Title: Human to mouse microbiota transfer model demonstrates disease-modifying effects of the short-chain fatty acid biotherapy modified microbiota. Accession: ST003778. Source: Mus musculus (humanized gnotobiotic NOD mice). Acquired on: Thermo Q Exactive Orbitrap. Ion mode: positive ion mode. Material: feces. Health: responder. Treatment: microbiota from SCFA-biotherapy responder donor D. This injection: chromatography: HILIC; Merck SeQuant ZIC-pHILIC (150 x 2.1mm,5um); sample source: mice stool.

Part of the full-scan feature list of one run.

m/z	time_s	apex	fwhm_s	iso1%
229.155	574	4.5e6	16	-
214.119	574	4.2e6	40	-
233.113	574	3.1e6	15	-
207.087	574	1.5e6	19	-
249.087	574	1.4e6	20	-
198.044	574	1.4e6	15	-
331.117	574	1.2e6	14	-
348.145	576	2.4e6	11	-
286.093	576	2.3e6	24	-
259.113	576	2.2e6	20	-
381.178	576	2.0e6	17	-
309.145	577	5.7e6	20	32
314.122	577	3.8e6	64	-
344.183	577	2.9e6	25	-
324.193	577	1.2e6	15	-
436.183	578	4.3e6	17	20
250.094	578	2.1e6	24	-
235.108	578	1.9e6	21	-
392.182	579	1.9e6	16	-
292.166	579	1.3e6	16	-
317.208	579	1.2e6	12	-
481.303	580	1.9e6	17	-
348.193	580	1.7e6	23	-
344.134	580	1.6e6	22	-
291.134	580	1.4e6	43	-
316.102	580	1.1e6	8	-
294.157	581	3.0e6	35	-
231.134	581	2.6e6	35	-
278.064	581	2.4e6	18	-
416.155	581	1.5e6	47	-
362.181	581	1.5e6	18	-
100.039	581	1.2e6	9	-
206.082	581	1.1e6	20	-
238.071	582	3.2e6	18	-
370.163	582	2.2e6	19	-
170.093	582	1.7e6	13	-
241.082	582	1.2e6	21	-
169.061	582	1.2e6	16	-
181.098	582	1.2e6	76	-
210.113	583	4.2e6	32	-
229.069	583	1.3e6	65	-
238.083	584	5.9e6	17	-
177.066	584	4.8e6	16	-
212.104	584	4.1e6	26	-
330.214	584	2.8e6	15	-
264.074	584	2.1e6	16	-
377.135	584	1.8e6	22	-
266.114	584	1.6e6	27	-
134.081	584	1.5e6	15	-
203.103	584	3.2e6	17	-
264.145	584	1.9e6	29	-
212.140	584	1.9e6	16	-
478.157	584	1.3e6	17	-
293.124	585	1.6e6	14	-
235.072	585	1.3e6	17	-
299.160	586	2.9e6	24	-
328.161	586	2.6e6	15	-
217.072	586	2.0e6	25	-
799.173	586	1.3e6	44	-
149.081	586	1.3e6	15	-
191.103	587	2.7e6	34	-
346.149	587	1.6e6	68	-
153.066	587	1.2e6	30	-
290.103	587	1.2e6	19	-
196.109	588	1.6e6	15	-
178.071	588	1.3e6	27	-
318.118	588	1.2e6	39	-
336.129	588	1.2e6	47	-
253.094	589	5.0e6	15	-
168.077	589	1.6e6	15	-
421.162	589	1.3e6	26	-
265.191	589	1.2e6	27	-
194.103	589	1.2e6	20	-
183.077	590	3.2e6	36	-
311.123	590	2.8e6	24	-
525.268	590	2.6e6	27	-
279.171	590	2.2e6	42	-
320.134	590	2.2e6	21	-
369.166	590	2.1e6	103	-
324.129	590	1.9e6	68	-
349.140	590	1.5e6	38	-
397.162	590	1.5e6	77	-
300.107	590	1.4e6	66	-
307.166	590	1.3e6	10	-
461.241	590	1.1e6	9	-
310.114	590	1.1e6	32	-
154.098	591	6.2e6	15	-
164.075	591	5.5e6	13	-
113.035	591	3.5e6	15	-
245.077	591	2.5e6	15	-
232.130	591	2.4e6	34	-
314.173	591	2.1e6	10	-
338.208	591	1.8e6	57	-
103.054	591	1.7e6	14	-
313.176	591	1.4e6	25	-
141.114	591	1.4e6	73	-
439.173	591	1.3e6	21	-
362.144	591	1.2e6	38	-
233.093	591	1.1e6	11	-
121.084	592	5.0e6	14	-
161.092	592	2.9e6	15	-
175.108	592	2.7e6	24	-
138.055	592	2.1e6	18	-
166.107	592	1.6e6	19	-
202.072	592	1.6e6	57	-
491.252	592	1.1e6	28	-
277.118	593	2.8e6	26	-
166.075	593	1.6e6	8	-
414.139	593	1.6e6	26	-
237.160	594	4.4e6	25	-
129.105	594	3.9e6	14	-
171.113	594	2.6e6	63	-
114.055	594	1.6e6	44	-
149.060	594	1.5e6	15	-
256.140	594	3.8e6	29	-
209.093	594	2.1e6	21	-
131.049	594	1.4e6	13	-
209.129	594	1.4e6	19	-
118.065	594	1.3e6	15	-
315.105	594	1.1e6	46	-
358.163	595	3.3e6	51	-
316.102	595	1.2e6	39	-
126.066	596	1.8e6	13	-
167.038	596	1.5e6	27	-
265.130	597	1.2e6	19	-
206.066	598	5.8e6	15	-
190.098	598	5.3e6	15	-
167.082	598	4.4e6	13	-
276.108	598	3.0e6	86	-
282.133	598	2.7e6	34	-
178.071	598	1.3e6	14	-
211.072	598	1.2e6	37	-
270.110	599	4.5e6	15	14
193.098	599	2.5e6	16	-
332.171	599	2.1e6	24	-
211.134	599	1.4e6	15	-
175.123	599	1.3e6	15	-
296.075	599	1.2e6	54	-
291.120	600	1.6e6	42	-
426.224	601	3.9e6	20	-
329.133	601	3.2e6	19	-
450.161	601	2.8e6	15	-
208.083	601	2.5e6	18	-
247.154	601	1.8e6	11	-
229.144	601	1.7e6	11	-
218.122	601	1.4e6	18	-
287.124	602	6.2e6	62	19
243.108	602	3.3e6	33	-
355.150	602	2.0e6	109	-
172.109	602	1.7e6	22	-
252.976	602	1.6e6	13	-
321.145	602	1.5e6	64	-
341.263	602	1.5e6	9	-
410.166	602	1.2e6	26	-
350.144	602	1.1e6	20	-
150.076	602	1.1e6	5	-
127.039	603	3.1e6	20	-
230.994	603	2.3e6	13	-
238.129	603	1.4e6	43	-
451.256	603	1.4e6	24	-
147.065	603	1.4e6	35	-
306.134	603	1.2e6	21	-
198.124	604	4.5e6	15	-
243.087	604	2.6e6	72	-
378.118	604	1.4e6	71	-
239.139	604	2.5e6	28	-
478.230	604	1.4e6	18	-
145.050	604	1.3e6	16	-
266.125	604	1.2e6	45	-
314.159	605	3.4e6	76	-
199.108	605	2.7e6	20	-
189.075	605	1.1e6	23	-
304.166	606	5.0e6	30	-
282.097	606	2.5e6	28	-
381.166	606	2.1e6	49	-
345.166	606	1.9e6	83	-
238.094	607	6.2e6	18	-
184.097	607	5.9e6	19	-
186.113	607	3.1e6	15	-
541.340	607	3.1e6	45	-
356.075	607	1.9e6	12	-
370.150	607	1.5e6	16	-
415.183	607	1.3e6	15	-
352.152	608	1.4e6	11	-
217.091	608	1.2e6	22	-
284.124	608	1.2e6	11	-
385.162	608	1.2e6	5	-
195.088	609	6.1e6	14	-
159.028	610	5.4e6	13	-
256.130	610	3.1e6	14	-
341.135	610	1.9e6	64	-
142.050	610	1.4e6	38	-
543.224	610	1.2e6	12	-
298.177	610	1.2e6	37	-
337.139	611	3.7e6	47	-
281.112	611	3.5e6	29	-
200.129	611	3.2e6	16	-
305.171	611	2.5e6	42	-
216.135	611	2.0e6	23	-
251.140	611	1.6e6	22	-
138.043	611	1.6e6	14	-
330.154	611	1.5e6	29	-
324.192	611	1.3e6	40	-
309.108	611	1.2e6	28	-
114.066	612	4.7e6	15	-
335.145	612	4.6e6	32	-
294.120	612	2.7e6	38	-
370.176	612	1.3e6	9	-
436.182	612	1.2e6	18	-
411.188	612	1.2e6	9	-
305.150	612	1.1e6	34	-
317.135	613	1.4e6	50	-
159.113	613	1.2e6	25	-
222.088	614	3.9e6	26	-
406.183	614	3.1e6	32	-
364.137	614	3.1e6	12	25
197.101	614	1.4e6	36	-
478.156	614	1.2e6	16	-
344.134	614	1.2e6	10	-
157.098	614	1.1e6	18	-
455.189	614	5.8e6	11	-
242.124	614	1.6e6	15	-
233.066	614	1.2e6	29	-
264.086	614	1.2e6	37	-
364.160	615	1.1e6	11	-
214.071	616	4.3e6	31	-
247.080	616	2.7e6	17	-
250.081	616	2.3e6	14	-
218.093	616	2.3e6	23	-
184.109	616	1.5e6	16	-
257.043	616	1.2e6	10	-
456.192	617	1.4e6	8	-
226.119	618	2.0e6	28	-
266.187	618	1.7e6	29	-
350.183	618	1.3e6	26	-
375.177	619	2.6e6	16	-
199.072	619	2.5e6	16	-
306.181	619	2.4e6	22	-
318.118	619	1.4e6	30	-
407.185	619	1.2e6	30	-
182.045	619	1.2e6	15	-
178.062	620	5.5e6	15	-
223.072	620	4.8e6	14	-
453.236	620	2.8e6	25	-
157.061	620	2.1e6	25	-
159.066	620	1.6e6	24	-
110.060	620	1.5e6	26	-
341.263	620	1.4e6	15	-
411.187	620	1.3e6	8	-
209.129	620	1.3e6	30	-
392.184	620	1.2e6	13	-
295.185	620	1.2e6	13	-
274.093	621	5.0e6	35	-
196.005	621	3.6e6	11	-
218.049	621	2.8e6	19	-
491.252	621	2.3e6	17	-
248.103	621	1.7e6	17	-
389.204	621	1.7e6	5	-
167.600	622	3.7e6	16	-
398.144	622	2.5e6	33	-
138.019	622	1.7e6	13	-
282.119	622	1.4e6	29	-
212.104	623	5.0e6	15	-
155.046	623	1.9e6	15	-
309.145	624	3.9e6	27	-
334.192	624	2.6e6	17	-
181.098	624	2.1e6	20	-
305.117	624	1.9e6	17	-
356.182	624	1.5e6	25	-
266.175	624	1.4e6	30	-
415.173	624	1.2e6	18	-
173.081	624	1.2e6	28	-
213.087	625	5.3e6	20	-
178.108	625	2.1e6	15	-
383.145	625	1.1e6	15	-
323.124	626	4.2e6	32	-
165.076	626	2.3e6	13	-
132.066	626	2.1e6	24	-
294.096	626	1.8e6	30	-
284.161	626	1.3e6	15	-
239.114	627	3.4e6	26	-
221.093	627	2.5e6	36	-
173.092	627	2.4e6	21	-
321.107	627	1.8e6	31	-
338.173	627	1.3e6	14	-
130.050	628	3.7e6	35	-
375.203	628	2.9e6	15	-
312.157	628	1.7e6	23	-
769.161	628	1.2e6	15	-
234.088	628	1.1e6	54	-
341.170	629	4.6e6	15	23
265.082	629	2.2e6	23	-
314.138	629	1.6e6	34	-
188.103	630	2.6e6	28	-
326.183	630	2.5e6	14	-
289.119	630	2.2e6	18	-
245.150	630	1.4e6	44	-
193.028	630	1.3e6	11	-
215.139	630	1.2e6	20	-
241.155	630	1.2e6	74	-
347.095	631	4.6e6	15	-
203.056	631	2.6e6	19	-
243.656	631	1.7e6	16	-
412.175	631	1.3e6	24	-
325.113	631	1.2e6	7	-
416.156	631	1.2e6	20	-
273.118	632	2.5e6	25	-
456.208	632	1.5e6	12	-
215.093	632	1.4e6	45	-
374.217	632	1.3e6	10	-
187.080	633	4.8e6	16	-
223.108	633	2.4e6	30	-
401.167	633	2.0e6	16	-
322.141	633	1.7e6	20	-
452.214	633	1.6e6	16	-
388.149	633	1.5e6	8	-
211.091	633	1.5e6	25	-
551.160	633	1.4e6	15	-
290.172	633	1.3e6	13	-
325.176	633	3.3e6	17	-
92.110	633	1.9e6	14	-
356.147	633	1.5e6	27	-
334.150	633	1.2e6	13	-
358.112	633	1.1e6	33	-
301.090	634	5.3e6	51	-
295.128	634	3.8e6	52	-
236.103	634	2.8e6	16	-
240.098	634	1.9e6	36	-
188.129	634	1.8e6	52	-
310.129	634	1.5e6	47	-
256.130	635	4.4e6	13	-
370.162	635	2.9e6	13	-
359.158	635	2.6e6	15	-
226.070	635	2.5e6	27	-
337.143	635	2.1e6	22	-
152.071	635	2.1e6	27	-
368.134	635	1.7e6	15	-
370.207	635	1.6e6	15	-
206.082	635	1.3e6	21	-
142.064	635	1.2e6	13	-
268.118	636	5.5e6	34	-
156.077	636	5.0e6	17	-
307.166	636	1.8e6	17	-
341.184	636	1.8e6	24	-
182.068	636	1.7e6	15	-
399.208	636	1.4e6	14	-
483.250	636	1.2e6	34	-
378.201	636	1.2e6	22	-
179.082	636	1.2e6	23	-
233.100	637	4.2e6	15	-
326.145	637	3.6e6	20	-
231.098	637	3.2e6	16	-
348.177	637	2.4e6	15	-
165.103	637	2.4e6	15	-
192.087	637	1.7e6	31	-
220.083	637	1.6e6	40	-
410.167	637	1.4e6	14	-
128.954	637	1.4e6	38	-
175.108	637	1.3e6	30	-
213.077	638	6.3e6	20	-
437.240	638	3.5e6	15	-
355.223	638	2.3e6	14	-
205.091	638	1.8e6	34	-
129.055	638	1.6e6	24	-
320.134	638	1.5e6	17	-
186.088	638	1.4e6	14	-
211.118	639	4.0e6	14	-
266.113	639	1.8e6	18	-
170.093	639	1.2e6	21	-
341.263	639	1.1e6	12	-
146.081	640	5.6e6	15	-
206.066	640	3.0e6	14	-
235.102	640	2.7e6	21	-
299.244	640	2.2e6	24	-
218.139	640	1.8e6	32	-
390.177	640	1.5e6	16	-
352.151	640	1.4e6	9	-
169.069	640	1.2e6	14	-
277.092	640	1.1e6	15	-
349.111	641	2.5e6	14	-
354.167	641	1.9e6	22	-
172.061	641	1.7e6	34	-
250.144	641	1.3e6	14	-
280.093	641	1.3e6	22	-
222.113	641	1.1e6	18	-
293.113	641	1.1e6	13	-
116.071	642	1.6e6	35	-
233.113	642	1.6e6	18	-
306.156	642	1.5e6	21	-
385.161	642	1.5e6	42	-
243.134	643	3.0e6	22	-
246.145	643	2.8e6	16	-
197.093	643	2.6e6	27	-
263.132	643	1.8e6	43	-
192.066	643	1.7e6	21	-
406.208	643	1.3e6	18	-
256.141	643	5.5e6	14	-
186.113	643	4.5e6	14	-
378.177	643	3.4e6	67	-
211.070	643	2.6e6	18	-
